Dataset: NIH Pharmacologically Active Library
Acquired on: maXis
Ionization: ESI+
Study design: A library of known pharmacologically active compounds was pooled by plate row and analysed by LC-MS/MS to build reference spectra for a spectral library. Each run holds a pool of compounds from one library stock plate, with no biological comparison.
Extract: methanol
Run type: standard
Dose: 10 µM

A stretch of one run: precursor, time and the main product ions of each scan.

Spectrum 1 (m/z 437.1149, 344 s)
<pre>
79.986, int 279
153.070, int 243
249.078, int 318
263.041, int 255
265.098, int 275
278.096, int 318
292.136, int 243
319.053, int 263
333.024, int 247
339.098, int 538
352.079, int 259
353.110, int 872
367.128, int 999
368.142, int 398
</pre>

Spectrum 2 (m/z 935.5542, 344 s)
<pre>
421.133, int 50
537.393, int 999
538.396, int 559
539.396, int 246
</pre>

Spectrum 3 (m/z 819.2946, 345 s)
<pre>
107.044, int 95
171.029, int 81
260.282, int 81
376.818, int 77
385.061, int 75
418.128, int 91
421.135, int 999
422.145, int 517
423.142, int 125
424.386, int 72
508.936, int 85
538.402, int 73
657.625, int 103
703.107, int 87
</pre>

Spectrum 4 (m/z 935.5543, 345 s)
<pre>
129.986, int 75
323.133, int 63
339.133, int 64
360.278, int 69
421.128, int 63
442.740, int 66
509.910, int 69
534.234, int 66
537.393, int 999
538.398, int 439
539.396, int 125
540.390, int 92
606.134, int 63
699.028, int 63
</pre>

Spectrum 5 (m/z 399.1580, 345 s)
<pre>
85.963, int 423
179.172, int 347
190.064, int 395
204.085, int 569
207.919, int 354
227.063, int 430
244.076, int 500
249.080, int 597
249.111, int 354
283.260, int 999
324.074, int 395
331.088, int 888
369.099, int 500
382.157, int 375
</pre>

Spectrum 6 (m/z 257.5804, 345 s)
<pre>
98.975, int 311
131.998, int 305
156.084, int 417
169.106, int 305
170.097, int 347
171.104, int 999
172.110, int 441
173.112, int 259
185.110, int 259
204.099, int 288
218.088, int 317
219.100, int 247
230.943, int 270
232.072, int 247
</pre>

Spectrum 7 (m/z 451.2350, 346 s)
<pre>
95.085, int 494
143.028, int 450
144.037, int 560
153.980, int 560
171.060, int 549
216.049, int 483
217.926, int 439
252.158, int 461
310.170, int 527
341.245, int 999
345.063, int 461
359.247, int 549
369.146, int 450
443.137, int 582
</pre>

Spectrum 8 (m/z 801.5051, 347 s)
<pre>
209.094, int 220
226.949, int 274
228.129, int 357
433.922, int 256
441.120, int 226
451.878, int 309
513.066, int 262
532.790, int 309
537.375, int 238
538.382, int 363
580.336, int 220
627.417, int 220
675.771, int 238
801.496, int 999
</pre>

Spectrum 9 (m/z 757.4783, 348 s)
<pre>
133.082, int 333
170.876, int 397
202.890, int 298
216.925, int 361
233.187, int 305
371.168, int 369
392.345, int 283
397.046, int 354
407.192, int 673
408.190, int 319
425.132, int 298
523.288, int 333
537.386, int 319
757.470, int 999
</pre>

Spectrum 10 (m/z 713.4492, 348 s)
<pre>
52.002, int 83
142.049, int 75
269.207, int 100
303.117, int 78
315.183, int 78
356.064, int 90
393.023, int 93
397.189, int 78
407.173, int 93
425.868, int 75
540.302, int 80
594.281, int 78
692.074, int 82
713.445, int 999
</pre>

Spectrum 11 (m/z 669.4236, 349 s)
<pre>
155.066, int 158
171.061, int 65
259.109, int 103
261.160, int 72
347.149, int 66
366.430, int 66
367.138, int 70
407.181, int 77
419.228, int 99
462.472, int 68
525.960, int 85
535.166, int 66
606.067, int 78
669.418, int 999
</pre>

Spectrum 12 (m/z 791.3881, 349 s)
<pre>
221.067, int 139
283.255, int 181
371.154, int 164
390.196, int 150
392.046, int 146
392.294, int 191
407.181, int 999
407.257, int 146
408.183, int 174
408.194, int 404
437.372, int 143
465.174, int 202
537.385, int 244
600.421, int 146
</pre>

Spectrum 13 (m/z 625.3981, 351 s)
<pre>
155.066, int 89
166.161, int 97
225.226, int 93
258.155, int 86
264.869, int 117
274.887, int 89
339.292, int 91
384.879, int 100
538.439, int 89
574.379, int 86
580.328, int 99
622.398, int 95
622.441, int 121
625.395, int 999
</pre>

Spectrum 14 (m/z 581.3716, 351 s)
<pre>
150.071, int 44
171.060, int 51
200.113, int 43
243.113, int 43
243.131, int 43
300.158, int 42
307.143, int 47
315.170, int 43
391.475, int 43
427.097, int 47
467.932, int 44
494.073, int 42
566.848, int 47
581.364, int 999
</pre>

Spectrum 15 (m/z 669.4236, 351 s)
<pre>
115.038, int 290
123.118, int 302
132.058, int 290
233.163, int 321
235.894, int 333
255.081, int 265
289.066, int 290
291.960, int 358
317.062, int 265
385.102, int 265
386.080, int 278
386.231, int 278
547.492, int 370
669.417, int 999
</pre>

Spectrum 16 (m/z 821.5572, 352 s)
<pre>
537.393, int 999
538.397, int 504
539.387, int 134
</pre>

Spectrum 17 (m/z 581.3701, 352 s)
<pre>
140.083, int 142
156.002, int 145
246.106, int 178
311.125, int 168
326.221, int 139
335.008, int 178
387.186, int 148
396.860, int 142
409.140, int 155
442.783, int 148
470.167, int 171
481.195, int 145
493.281, int 148
581.366, int 999
</pre>

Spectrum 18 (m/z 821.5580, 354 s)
<pre>
219.041, int 153
295.993, int 159
309.226, int 140
371.169, int 232
473.238, int 144
491.204, int 137
510.294, int 156
534.714, int 144
537.050, int 144
537.198, int 140
537.389, int 999
538.395, int 364
539.401, int 562
789.979, int 150
</pre>

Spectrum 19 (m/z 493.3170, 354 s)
<pre>
158.962, int 99
161.942, int 117
171.058, int 119
213.952, int 108
226.899, int 92
245.896, int 96
255.075, int 106
261.729, int 110
310.007, int 106
401.162, int 94
435.156, int 99
437.182, int 161
491.307, int 106
493.313, int 999
</pre>

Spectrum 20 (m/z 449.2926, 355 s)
<pre>
98.039, int 287
207.128, int 327
269.992, int 398
273.012, int 353
317.094, int 307
335.347, int 372
349.868, int 313
365.143, int 287
366.151, int 287
374.462, int 372
383.146, int 372
392.066, int 333
447.326, int 379
449.288, int 999
</pre>

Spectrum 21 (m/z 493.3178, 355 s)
<pre>
111.045, int 842
134.067, int 940
189.023, int 999
220.056, int 940
324.115, int 803
341.237, int 822
364.162, int 822
383.147, int 842
405.147, int 842
409.658, int 842
419.126, int 960
437.180, int 940
438.205, int 999
475.376, int 862
</pre>

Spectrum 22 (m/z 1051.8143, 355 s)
<pre>
282.127, int 88
318.364, int 80
369.185, int 88
371.155, int 97
418.182, int 103
429.148, int 90
537.392, int 999
538.394, int 660
539.391, int 212
547.791, int 82
593.215, int 109
677.652, int 84
745.083, int 105
802.008, int 107
</pre>

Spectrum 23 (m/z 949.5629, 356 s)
<pre>
357.130, int 123
369.189, int 107
371.178, int 117
381.162, int 149
424.321, int 112
436.190, int 112
481.020, int 115
491.801, int 107
534.106, int 112
537.391, int 999
538.397, int 300
539.395, int 230
540.388, int 110
561.698, int 120
</pre>

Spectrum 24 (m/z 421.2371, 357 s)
<pre>
144.963, int 273
146.980, int 999
147.006, int 314
150.076, int 296
160.978, int 302
202.080, int 320
220.880, int 279
221.051, int 325
264.991, int 424
284.076, int 296
287.009, int 360
297.196, int 296
321.141, int 779
340.318, int 296
</pre>

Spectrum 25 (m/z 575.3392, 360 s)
<pre>
129.987, int 312
149.027, int 227
170.933, int 221
194.935, int 255
240.954, int 267
242.955, int 295
295.080, int 221
299.158, int 999
300.162, int 698
311.227, int 255
341.218, int 290
371.153, int 261
384.133, int 255
526.763, int 250
</pre>

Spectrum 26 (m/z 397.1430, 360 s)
<pre>
220.109, int 339
245.083, int 517
246.087, int 360
247.098, int 383
262.084, int 397
264.101, int 879
272.069, int 356
290.080, int 680
291.087, int 655
320.079, int 405
322.068, int 528
336.088, int 575
337.084, int 556
369.106, int 999
</pre>

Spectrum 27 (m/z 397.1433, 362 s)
<pre>
234.091, int 443
245.081, int 922
246.089, int 637
248.106, int 431
264.101, int 681
272.071, int 891
290.081, int 624
291.084, int 999
305.102, int 467
322.070, int 688
323.077, int 455
336.088, int 701
337.086, int 862
369.108, int 830
</pre>

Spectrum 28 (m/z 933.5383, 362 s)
<pre>
64.959, int 186
130.985, int 186
176.159, int 203
355.089, int 156
365.120, int 133
366.281, int 176
419.176, int 280
420.175, int 200
421.228, int 143
535.930, int 153
537.390, int 999
538.403, int 333
538.795, int 146
539.371, int 343
</pre>

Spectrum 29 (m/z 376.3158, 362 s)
<pre>
95.084, int 500
102.091, int 999
122.884, int 455
123.118, int 455
140.142, int 466
202.950, int 488
226.156, int 455
234.999, int 511
302.210, int 511
311.299, int 721
358.962, int 455
360.215, int 455
368.349, int 855
369.113, int 466
</pre>

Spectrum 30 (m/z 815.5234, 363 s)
<pre>
226.012, int 250
270.977, int 360
310.869, int 353
354.065, int 360
354.290, int 317
367.081, int 256
407.473, int 250
443.172, int 256
537.395, int 999
538.400, int 542
553.413, int 426
614.065, int 268
809.374, int 250
815.521, int 957
</pre>

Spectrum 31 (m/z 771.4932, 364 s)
<pre>
82.020, int 165
132.990, int 165
239.145, int 173
254.912, int 145
419.204, int 157
431.183, int 165
439.121, int 169
473.970, int 185
479.315, int 161
505.615, int 153
505.767, int 177
537.381, int 279
540.223, int 189
771.484, int 999
</pre>

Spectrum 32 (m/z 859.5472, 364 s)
<pre>
250.219, int 779
288.870, int 617
352.068, int 734
359.867, int 544
371.157, int 720
384.133, int 573
392.282, int 602
428.785, int 632
537.398, int 999
553.380, int 573
569.081, int 602
640.523, int 617
645.682, int 544
668.708, int 632
</pre>

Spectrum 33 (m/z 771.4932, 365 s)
<pre>
201.113, int 172
215.085, int 127
224.119, int 149
228.139, int 127
250.168, int 152
325.240, int 115
338.858, int 155
480.247, int 121
501.781, int 129
507.720, int 118
637.076, int 121
685.376, int 141
685.434, int 138
771.485, int 999
</pre>

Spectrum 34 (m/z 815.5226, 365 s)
<pre>
135.006, int 381
199.095, int 381
261.185, int 381
301.179, int 390
369.154, int 500
510.733, int 373
526.758, int 432
537.273, int 491
537.389, int 999
538.392, int 551
540.384, int 449
664.288, int 364
735.307, int 466
743.946, int 364
</pre>

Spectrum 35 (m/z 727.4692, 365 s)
<pre>
127.031, int 93
132.983, int 100
243.116, int 96
264.188, int 93
272.141, int 91
304.890, int 100
331.178, int 93
371.156, int 122
480.238, int 102
577.549, int 113
602.807, int 109
641.351, int 100
642.352, int 148
727.459, int 999
</pre>

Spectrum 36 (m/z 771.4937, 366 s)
<pre>
216.984, int 82
259.102, int 86
301.162, int 107
341.207, int 82
345.196, int 94
371.160, int 98
386.774, int 92
437.708, int 96
472.852, int 80
491.240, int 90
532.249, int 119
740.184, int 84
762.370, int 86
771.484, int 999
</pre>

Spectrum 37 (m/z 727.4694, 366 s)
<pre>
119.939, int 45
243.120, int 67
246.092, int 41
249.212, int 42
271.150, int 47
301.139, int 42
392.195, int 44
455.656, int 52
463.259, int 67
503.325, int 48
563.567, int 53
641.351, int 76
642.350, int 80
727.459, int 999
</pre>

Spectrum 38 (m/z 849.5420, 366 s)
<pre>
151.109, int 61
175.989, int 73
243.057, int 61
261.796, int 80
329.096, int 59
335.119, int 127
359.210, int 62
368.347, int 97
437.188, int 89
504.393, int 82
519.053, int 62
537.394, int 999
538.395, int 295
539.399, int 135
</pre>

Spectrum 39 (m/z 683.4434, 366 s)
<pre>
46.062, int 505
69.091, int 515
129.988, int 556
142.004, int 494
153.095, int 597
215.076, int 443
292.708, int 721
315.179, int 453
404.229, int 505
419.239, int 463
438.904, int 474
574.158, int 443
597.314, int 999
666.249, int 494
</pre>

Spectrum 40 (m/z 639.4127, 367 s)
<pre>
112.051, int 609
155.061, int 609
195.093, int 609
227.202, int 812
243.126, int 655
244.126, int 812
267.899, int 640
297.066, int 781
360.713, int 999
385.175, int 749
553.328, int 655
569.176, int 843
607.149, int 687
637.423, int 687
</pre>

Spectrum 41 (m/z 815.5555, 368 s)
<pre>
537.392, int 999
538.396, int 438
539.392, int 113
</pre>

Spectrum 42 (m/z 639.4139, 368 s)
<pre>
144.966, int 324
202.904, int 317
213.114, int 331
227.117, int 337
273.107, int 432
301.142, int 371
359.143, int 358
361.188, int 999
420.068, int 324
424.161, int 310
442.715, int 479
495.945, int 364
553.298, int 648
561.717, int 378
</pre>

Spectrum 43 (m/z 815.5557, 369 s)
<pre>
536.846, int 42
537.392, int 999
538.397, int 253
539.393, int 116
</pre>

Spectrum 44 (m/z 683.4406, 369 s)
<pre>
141.050, int 62
142.061, int 62
185.073, int 71
199.084, int 60
212.005, int 62
364.868, int 59
366.421, int 58
391.183, int 58
415.300, int 72
420.239, int 60
435.218, int 59
556.160, int 60
597.320, int 78
683.436, int 999
</pre>

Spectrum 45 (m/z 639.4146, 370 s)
<pre>
112.049, int 326
155.065, int 343
156.074, int 455
170.088, int 460
171.059, int 500
186.077, int 432
214.119, int 522
232.091, int 348
271.148, int 410
304.150, int 314
375.194, int 612
437.900, int 326
553.301, int 999
554.311, int 399
</pre>

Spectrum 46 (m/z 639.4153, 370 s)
<pre>
142.060, int 417
184.114, int 524
202.876, int 660
255.981, int 427
287.150, int 999
302.144, int 417
303.141, int 427
347.154, int 427
349.180, int 437
385.097, int 543
399.099, int 466
513.268, int 883
554.305, int 970
608.548, int 602
</pre>

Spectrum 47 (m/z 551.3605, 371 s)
<pre>
127.038, int 51
131.028, int 55
165.164, int 53
186.084, int 60
197.014, int 56
237.109, int 57
313.182, int 74
314.191, int 79
316.987, int 64
375.171, int 61
375.985, int 60
465.245, int 115
479.269, int 52
551.356, int 999
</pre>

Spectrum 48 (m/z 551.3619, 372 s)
<pre>
127.037, int 46
140.967, int 42
171.061, int 54
186.087, int 44
199.092, int 62
200.097, int 37
259.028, int 47
368.875, int 37
383.018, int 39
411.949, int 37
436.273, int 37
465.248, int 110
479.275, int 40
551.354, int 999
</pre>

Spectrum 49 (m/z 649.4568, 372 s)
<pre>
132.983, int 38
249.149, int 39
288.931, int 40
297.897, int 36
303.224, int 35
405.174, int 35
413.267, int 45
428.179, int 37
479.245, int 37
479.785, int 40
590.382, int 49
604.475, int 36
605.165, int 37
649.449, int 999
</pre>

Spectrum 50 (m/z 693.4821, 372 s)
<pre>
126.015, int 593
150.894, int 952
176.100, int 562
240.952, int 765
287.133, int 999
288.917, int 624
337.058, int 609
339.078, int 531
363.209, int 546
405.190, int 546
538.402, int 593
540.394, int 656
551.401, int 827
646.415, int 546
</pre>

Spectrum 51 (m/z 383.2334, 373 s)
<pre>
105.070, int 267
129.020, int 318
133.062, int 272
156.983, int 290
157.098, int 244
158.922, int 267
173.100, int 295
176.104, int 999
177.109, int 420
178.116, int 261
186.133, int 301
197.014, int 284
220.138, int 244
269.096, int 290
</pre>

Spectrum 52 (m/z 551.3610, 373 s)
<pre>
85.913, int 51
111.041, int 52
142.061, int 52
155.067, int 57
156.076, int 67
171.062, int 71
186.089, int 80
199.099, int 84
243.124, int 45
287.143, int 55
331.164, int 46
425.216, int 71
465.244, int 76
551.354, int 999
</pre>

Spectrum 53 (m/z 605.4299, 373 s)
<pre>
219.947, int 41
315.203, int 58
319.231, int 38
355.099, int 38
362.379, int 38
385.300, int 39
387.150, int 42
424.296, int 51
429.131, int 42
437.232, int 49
438.271, int 55
536.100, int 37
566.492, int 37
605.421, int 999
</pre>

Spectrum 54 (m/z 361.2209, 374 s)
<pre>
60.944, int 70
71.003, int 72
75.957, int 72
92.053, int 70
106.064, int 61
113.052, int 79
120.044, int 133
173.960, int 63
176.106, int 999
177.108, int 148
178.113, int 60
239.866, int 61
313.193, int 74
361.221, int 111
</pre>

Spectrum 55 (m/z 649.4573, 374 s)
<pre>
128.952, int 791
210.984, int 916
300.986, int 791
388.201, int 770
424.194, int 812
429.189, int 832
451.799, int 937
461.094, int 999
498.337, int 937
538.379, int 895
539.409, int 854
579.019, int 874
597.026, int 854
640.337, int 854
</pre>

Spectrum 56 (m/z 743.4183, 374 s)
<pre>
71.935, int 175
167.039, int 228
174.088, int 186
241.066, int 167
254.004, int 228
313.168, int 160
382.823, int 167
536.501, int 179
549.086, int 175
551.303, int 205
587.734, int 160
629.244, int 201
697.273, int 167
743.416, int 999
</pre>

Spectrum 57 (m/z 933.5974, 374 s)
<pre>
287.080, int 121
341.950, int 131
342.256, int 121
352.924, int 134
369.185, int 121
385.410, int 125
419.182, int 331
420.193, int 134
489.226, int 182
528.139, int 140
537.395, int 999
538.399, int 343
539.389, int 219
740.358, int 140
</pre>

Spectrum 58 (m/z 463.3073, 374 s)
<pre>
111.038, int 999
172.064, int 500
179.836, int 595
184.056, int 488
188.061, int 523
188.960, int 618
197.142, int 559
199.093, int 666
202.097, int 500
215.086, int 523
278.033, int 535
315.191, int 678
377.193, int 702
380.685, int 583
</pre>

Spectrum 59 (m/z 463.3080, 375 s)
<pre>
102.096, int 51
117.088, int 50
127.031, int 81
155.071, int 52
161.130, int 51
171.063, int 50
197.095, int 55
214.920, int 51
227.950, int 58
253.140, int 55
259.000, int 52
337.167, int 124
377.181, int 81
463.302, int 999
</pre>

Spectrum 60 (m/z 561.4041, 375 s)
<pre>
181.010, int 914
199.095, int 813
283.259, int 863
288.880, int 813
315.190, int 813
317.154, int 846
374.971, int 999
410.178, int 931
433.166, int 846
453.074, int 880
453.701, int 830
479.494, int 830
512.320, int 796
532.297, int 830
</pre>

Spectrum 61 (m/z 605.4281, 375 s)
<pre>
127.009, int 129
132.993, int 123
268.858, int 118
295.162, int 123
312.697, int 162
315.191, int 526
331.078, int 132
413.871, int 138
437.232, int 132
438.230, int 123
497.605, int 120
537.416, int 118
556.377, int 132
605.426, int 999
</pre>

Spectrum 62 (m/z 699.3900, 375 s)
<pre>
146.128, int 123
191.122, int 94
193.012, int 101
195.175, int 112
220.127, int 103
242.887, int 112
242.946, int 105
290.221, int 110
328.912, int 114
506.301, int 108
507.266, int 167
545.618, int 99
568.000, int 112
699.382, int 999
</pre>

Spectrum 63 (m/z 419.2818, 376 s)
<pre>
93.998, int 118
107.968, int 116
111.038, int 121
111.122, int 131
142.055, int 126
155.061, int 131
178.999, int 128
183.075, int 136
188.925, int 149
254.103, int 123
293.135, int 170
310.094, int 123
370.360, int 131
419.278, int 999
</pre>

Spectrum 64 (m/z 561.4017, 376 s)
<pre>
100.111, int 101
120.046, int 134
181.943, int 101
223.099, int 103
244.036, int 136
259.016, int 136
260.115, int 136
317.771, int 111
367.180, int 111
457.903, int 119
465.056, int 129
476.974, int 103
500.731, int 114
561.401, int 999
</pre>

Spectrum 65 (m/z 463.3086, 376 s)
<pre>
111.045, int 841
138.095, int 701
139.067, int 736
166.127, int 999
184.887, int 929
187.085, int 701
203.043, int 929
215.092, int 789
235.897, int 719
262.226, int 754
266.137, int 684
287.225, int 719
322.207, int 789
383.163, int 719
</pre>

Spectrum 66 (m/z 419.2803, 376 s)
<pre>
98.084, int 112
101.948, int 101
109.096, int 119
127.031, int 86
134.090, int 92
171.057, int 99
216.981, int 121
240.178, int 103
294.977, int 119
317.137, int 114
330.850, int 92
381.174, int 90
398.277, int 94
419.274, int 999
</pre>

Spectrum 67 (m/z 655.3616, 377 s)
<pre>
162.966, int 58
235.872, int 74
354.241, int 62
375.242, int 60
403.190, int 63
429.004, int 58
462.246, int 133
463.248, int 64
475.068, int 70
480.257, int 54
489.804, int 67
607.955, int 58
653.422, int 58
655.355, int 999
</pre>

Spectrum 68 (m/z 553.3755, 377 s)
<pre>
120.039, int 204
158.964, int 150
216.976, int 150
221.067, int 191
277.208, int 146
298.138, int 162
314.194, int 154
316.747, int 187
327.229, int 187
332.125, int 179
380.087, int 196
410.186, int 233
432.184, int 175
551.350, int 999
</pre>

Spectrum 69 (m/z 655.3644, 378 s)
<pre>
44.947, int 157
156.079, int 133
216.987, int 130
270.220, int 133
316.877, int 136
385.187, int 164
462.252, int 173
462.321, int 151
464.249, int 124
481.343, int 118
653.397, int 245
653.441, int 182
653.448, int 215
655.357, int 999
</pre>

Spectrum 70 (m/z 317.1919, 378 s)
<pre>
94.996, int 245
98.999, int 200
120.044, int 375
122.047, int 216
161.980, int 159
162.007, int 159
164.074, int 188
176.105, int 999
180.978, int 179
216.855, int 163
216.983, int 404
220.135, int 298
252.187, int 175
253.009, int 302
</pre>

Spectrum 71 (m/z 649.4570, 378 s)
<pre>
148.083, int 749
220.993, int 999
251.287, int 678
297.931, int 731
319.106, int 696
327.185, int 678
357.146, int 678
357.229, int 803
373.211, int 696
410.794, int 875
495.794, int 982
529.768, int 731
538.415, int 821
643.195, int 696
</pre>

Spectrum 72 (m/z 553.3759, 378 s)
<pre>
107.966, int 349
133.979, int 395
227.205, int 341
297.275, int 395
297.281, int 426
313.187, int 426
324.845, int 356
336.864, int 395
350.195, int 457
354.335, int 511
372.880, int 349
374.685, int 465
531.166, int 418
551.351, int 999
</pre>

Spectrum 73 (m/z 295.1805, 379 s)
<pre>
68.092, int 52
90.059, int 55
107.950, int 63
120.045, int 479
121.048, int 51
129.044, int 64
153.053, int 62
164.069, int 142
165.069, int 56
170.106, int 50
176.106, int 999
177.111, int 116
180.988, int 49
253.009, int 50
</pre>

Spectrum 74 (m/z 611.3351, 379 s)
<pre>
144.066, int 87
215.087, int 140
395.331, int 82
413.048, int 98
419.225, int 78
439.697, int 96
457.464, int 78
511.733, int 75
531.827, int 75
569.010, int 76
586.394, int 96
607.532, int 94
609.392, int 121
611.327, int 999
</pre>

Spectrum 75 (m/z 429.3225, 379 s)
<pre>
105.070, int 768
128.106, int 883
232.161, int 999
256.217, int 999
261.121, int 749
282.170, int 883
289.360, int 826
311.287, int 691
312.299, int 979
332.310, int 903
341.178, int 730
391.277, int 749
403.165, int 864
422.425, int 922
</pre>

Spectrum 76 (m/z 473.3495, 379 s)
<pre>
71.966, int 691
131.067, int 999
158.087, int 999
191.147, int 941
199.134, int 730
238.130, int 711
299.272, int 769
328.796, int 788
351.101, int 769
371.130, int 749
385.218, int 691
407.999, int 807
426.209, int 826
471.274, int 922
</pre>

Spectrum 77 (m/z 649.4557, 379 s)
<pre>
293.843, int 226
314.678, int 248
315.186, int 270
320.017, int 304
320.933, int 248
331.132, int 281
371.172, int 243
385.187, int 248
431.199, int 254
509.381, int 221
516.399, int 276
537.389, int 265
538.397, int 370
649.447, int 999
</pre>

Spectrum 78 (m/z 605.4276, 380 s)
<pre>
164.109, int 91
176.106, int 146
177.116, int 87
179.007, int 84
180.956, int 93
188.118, int 82
205.033, int 87
233.038, int 95
313.158, int 85
396.971, int 135
441.155, int 99
489.108, int 89
492.852, int 84
605.420, int 999
</pre>

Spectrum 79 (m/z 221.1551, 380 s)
<pre>
95.090, int 407
98.041, int 446
105.069, int 999
107.086, int 661
109.100, int 400
116.932, int 415
119.086, int 722
123.078, int 423
136.949, int 515
137.100, int 692
138.067, int 469
146.072, int 407
147.126, int 446
173.092, int 577
</pre>

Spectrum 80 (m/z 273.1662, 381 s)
<pre>
92.049, int 49
99.045, int 57
104.073, int 47
105.072, int 42
106.064, int 43
119.998, int 42
120.044, int 999
121.050, int 59
133.084, int 48
138.055, int 53
164.070, int 173
176.106, int 556
177.111, int 52
220.130, int 67
</pre>

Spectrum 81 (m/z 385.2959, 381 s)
<pre>
77.982, int 133
112.051, int 133
121.104, int 155
152.114, int 145
157.100, int 130
203.770, int 152
215.138, int 130
236.998, int 171
254.026, int 142
255.284, int 136
267.127, int 139
287.154, int 158
358.242, int 126
385.291, int 999
</pre>

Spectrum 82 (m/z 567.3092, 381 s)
<pre>
134.089, int 67
158.959, int 74
199.126, int 92
224.158, int 65
243.160, int 70
301.141, int 86
348.174, int 132
371.172, int 77
386.180, int 70
455.185, int 77
539.012, int 65
564.390, int 88
565.359, int 152
567.302, int 999
</pre>

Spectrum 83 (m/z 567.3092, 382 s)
<pre>
181.082, int 92
202.103, int 107
284.892, int 96
311.192, int 105
339.125, int 90
340.145, int 88
343.184, int 98
351.120, int 103
363.273, int 115
368.332, int 88
374.199, int 94
375.205, int 115
565.371, int 195
567.303, int 999
</pre>

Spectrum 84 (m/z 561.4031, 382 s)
<pre>
148.114, int 173
177.108, int 141
210.135, int 138
210.865, int 124
264.004, int 127
299.265, int 124
308.903, int 176
357.176, int 127
371.164, int 159
458.686, int 138
475.331, int 120
557.907, int 120
559.365, int 124
561.397, int 999
</pre>

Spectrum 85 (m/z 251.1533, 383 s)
<pre>
49.975, int 105
79.883, int 122
92.050, int 158
105.075, int 122
106.873, int 137
119.987, int 109
120.044, int 999
121.048, int 180
137.044, int 109
138.054, int 180
164.069, int 214
164.094, int 128
176.108, int 960
177.111, int 105
</pre>

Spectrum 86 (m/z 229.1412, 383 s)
<pre>
68.902, int 150
92.046, int 175
100.881, int 206
120.044, int 999
123.054, int 178
138.047, int 154
164.058, int 150
171.087, int 150
171.108, int 182
176.106, int 370
185.111, int 157
197.109, int 206
217.138, int 154
220.137, int 234
</pre>

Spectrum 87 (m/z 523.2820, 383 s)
<pre>
122.977, int 105
158.047, int 92
194.908, int 89
223.994, int 112
231.079, int 108
305.158, int 121
320.926, int 94
347.178, int 89
383.155, int 87
428.390, int 110
438.200, int 96
521.343, int 96
521.409, int 103
523.276, int 999
</pre>

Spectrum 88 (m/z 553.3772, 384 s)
<pre>
100.967, int 152
102.090, int 129
115.036, int 172
123.115, int 149
203.140, int 132
245.144, int 155
266.166, int 138
283.260, int 813
284.270, int 163
299.049, int 177
340.318, int 999
341.327, int 189
473.355, int 138
551.343, int 225
</pre>

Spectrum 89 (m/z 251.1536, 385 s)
<pre>
61.018, int 260
92.052, int 304
110.971, int 221
120.043, int 999
121.048, int 751
137.046, int 221
143.067, int 215
148.022, int 226
175.852, int 237
176.106, int 475
177.105, int 270
180.860, int 215
205.116, int 232
213.143, int 260
</pre>

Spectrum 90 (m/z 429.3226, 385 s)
<pre>
130.064, int 123
233.911, int 116
250.127, int 103
257.873, int 103
264.881, int 118
297.100, int 123
323.699, int 113
353.223, int 98
356.169, int 106
369.150, int 98
385.162, int 98
401.154, int 101
403.188, int 111
429.316, int 999
</pre>

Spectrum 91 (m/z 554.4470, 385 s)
<pre>
109.096, int 152
116.045, int 186
175.032, int 140
263.203, int 140
283.259, int 472
302.161, int 161
313.184, int 214
340.319, int 999
341.327, int 332
342.341, int 161
344.284, int 164
366.328, int 158
407.967, int 171
551.334, int 149
</pre>
